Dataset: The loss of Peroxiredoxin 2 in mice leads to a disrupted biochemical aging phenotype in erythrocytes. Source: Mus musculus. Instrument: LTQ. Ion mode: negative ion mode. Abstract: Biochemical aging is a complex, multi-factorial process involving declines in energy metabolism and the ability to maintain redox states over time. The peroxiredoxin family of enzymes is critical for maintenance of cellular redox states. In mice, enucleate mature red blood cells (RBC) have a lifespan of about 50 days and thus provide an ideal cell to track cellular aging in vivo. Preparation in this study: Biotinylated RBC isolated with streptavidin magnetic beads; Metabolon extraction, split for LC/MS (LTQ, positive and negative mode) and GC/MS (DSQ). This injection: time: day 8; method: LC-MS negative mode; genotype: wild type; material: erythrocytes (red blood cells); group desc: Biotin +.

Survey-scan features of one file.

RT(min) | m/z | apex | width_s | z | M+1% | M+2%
4.16 | 434.4 | 1.3e3 | 14 | - | - | -
4.16 | 384.4 | 1.1e3 | 4 | - | - | -
4.16 | 294.1 | 1.1e3 | 3 | - | - | -
4.16 | 468.2 | 1.1e3 | 10 | - | - | -
4.16 | 638.6 | 9.6e2 | 6 | - | - | -
4.17 | 333.7 | 2.5e3 | 9 | - | - | -
4.17 | 312.0 | 1.7e3 | 2 | - | - | -
4.17 | 343.2 | 1.6e3 | 11 | - | - | -
4.17 | 408.1 | 1.2e3 | 2 | - | - | -
4.17 | 416.0 | 1.2e3 | 3 | - | - | -
4.17 | 548.2 | 9.7e2 | 3 | 1 | 39 | -
4.17 | 162.1 | 4.4e3 | 4 | - | - | -
4.17 | 416.8 | 1.5e3 | 6 | - | - | -
4.17 | 363.5 | 1.5e3 | 2 | - | - | -
4.17 | 352.5 | 1.3e3 | 6 | - | - | -
4.17 | 471.1 | 1.1e3 | 3 | - | - | -
4.17 | 302.8 | 1.1e3 | 5 | - | - | -
4.17 | 519.2 | 1.0e3 | 4 | - | - | -
4.18 | 313.0 | 6.4e3 | 2 | 1 | 27 | -
4.18 | 250.9 | 5.3e3 | 12 | - | - | -
4.18 | 194.3 | 2.1e3 | 6 | - | - | -
4.18 | 520.4 | 1.0e3 | 5 | - | - | -
4.18 | 398.8 | 1.0e3 | 5 | - | - | -
4.18 | 344.6 | 9.9e2 | 8 | - | - | -
4.18 | 454.5 | 9.9e2 | 5 | - | - | -
4.19 | 350.7 | 1.6e3 | 26 | - | - | -
4.19 | 423.9 | 1.3e3 | 5 | - | - | -
4.19 | 404.6 | 1.2e3 | 4 | - | - | -
4.19 | 446.5 | 1.1e3 | 2 | - | - | -
4.20 | 490.8 | 1.2e3 | 6 | - | - | -
4.20 | 301.0 | 1.4e3 | 6 | - | - | -
4.20 | 673.2 | 1.2e3 | 2 | 1 | 45 | -
4.20 | 522.9 | 1.1e3 | 5 | - | - | -
4.20 | 234.2 | 9.6e2 | 7 | - | - | -
4.21 | 502.2 | 4.5e3 | 4 | 1 | 34 | -
4.21 | 308.7 | 1.5e3 | 5 | - | - | -
4.21 | 392.5 | 1.5e3 | 5 | - | - | -
4.21 | 437.5 | 1.4e3 | 6 | - | - | -
4.21 | 385.7 | 1.1e3 | 5 | - | - | -
4.21 | 495.8 | 9.7e2 | 2 | - | - | -
4.22 | 331.5 | 1.1e3 | 9 | - | - | -
4.22 | 384.7 | 1.0e3 | 3 | - | - | -
4.22 | 326.4 | 1.0e3 | 6 | - | - | -
4.22 | 493.7 | 9.6e2 | 2 | - | - | -
4.23 | 395.6 | 1.2e3 | 4 | - | - | -
4.23 | 272.1 | 1.1e3 | 3 | - | - | -
4.23 | 546.3 | 1.1e3 | 4 | - | - | -
4.23 | 574.2 | 1.0e3 | 2 | - | - | -
4.23 | 373.6 | 9.7e2 | 3 | - | - | -
4.24 | 500.6 | 1.5e3 | 7 | - | - | -
4.24 | 462.5 | 1.5e3 | 3 | 1 | 32 | -
4.24 | 309.0 | 1.4e3 | 3 | - | - | -
4.24 | 444.4 | 1.2e3 | 3 | - | - | -
4.24 | 513.9 | 1.1e3 | 5 | - | - | -
4.24 | 372.7 | 1.8e3 | 5 | - | - | -
4.24 | 273.0 | 1.7e3 | 10 | - | - | -
4.24 | 503.1 | 1.7e3 | 2 | 1 | 47 | -
4.24 | 435.2 | 1.3e3 | 5 | - | - | -
4.24 | 399.2 | 1.2e3 | 2 | - | - | -
4.24 | 511.2 | 1.2e3 | 4 | - | - | -
4.24 | 415.8 | 1.0e3 | 4 | - | - | -
4.24 | 520.0 | 9.8e2 | 8 | - | - | -
4.24 | 450.7 | 9.5e2 | 2 | - | - | -
4.25 | 421.5 | 1.0e3 | 5 | - | - | -
4.25 | 460.2 | 9.9e2 | 5 | - | - | -
4.25 | 428.2 | 9.8e2 | 4 | - | - | -
4.25 | 518.4 | 9.7e2 | 3 | - | - | -
4.25 | 654.9 | 9.7e2 | 6 | - | - | -
4.25 | 303.6 | 9.5e2 | 4 | - | - | -
4.26 | 520.6 | 1.1e3 | 5 | - | - | -
4.26 | 656.2 | 1.1e3 | 3 | 1 | 63 | -
4.26 | 390.8 | 1.0e3 | 5 | - | - | -
4.26 | 542.4 | 9.6e2 | 5 | - | - | -
4.27 | 436.6 | 2.1e3 | 5 | - | - | -
4.27 | 455.8 | 1.4e3 | 3 | - | - | -
4.27 | 327.0 | 1.3e3 | 14 | - | - | -
4.27 | 467.4 | 1.0e3 | 5 | - | - | -
4.27 | 373.2 | 1.5e3 | 10 | - | - | -
4.27 | 458.5 | 1.3e3 | 4 | - | - | -
4.27 | 365.5 | 1.3e3 | 5 | - | - | -
4.27 | 490.3 | 1.0e3 | 5 | - | - | -
4.27 | 457.6 | 1.0e3 | 11 | - | - | -
4.27 | 358.7 | 9.9e2 | 7 | - | - | -
4.28 | 253.1 | 1.0e4 | 2 | - | - | -
4.28 | 314.7 | 1.4e3 | 6 | - | - | -
4.28 | 479.8 | 1.3e3 | 6 | - | - | -
4.28 | 287.2 | 1.3e3 | 4 | - | - | -
4.28 | 328.8 | 1.2e3 | 4 | - | - | -
4.28 | 478.5 | 1.1e3 | 8 | - | - | -
4.28 | 426.6 | 9.9e2 | 5 | - | - | -
4.29 | 197.1 | 4.7e3 | 3 | - | - | -
4.29 | 372.1 | 1.3e3 | 2 | - | - | -
4.29 | 394.9 | 1.2e3 | 4 | - | - | -
4.29 | 419.5 | 1.2e3 | 2 | - | - | -
4.29 | 573.0 | 1.1e3 | 3 | - | - | -
4.29 | 336.8 | 1.0e3 | 2 | - | - | -
4.29 | 332.6 | 1.0e3 | 3 | - | - | -
4.29 | 497.7 | 9.6e2 | 4 | - | - | -
4.29 | 586.8 | 9.6e2 | 3 | - | - | -
4.30 | 371.1 | 2.0e3 | 3 | - | - | -
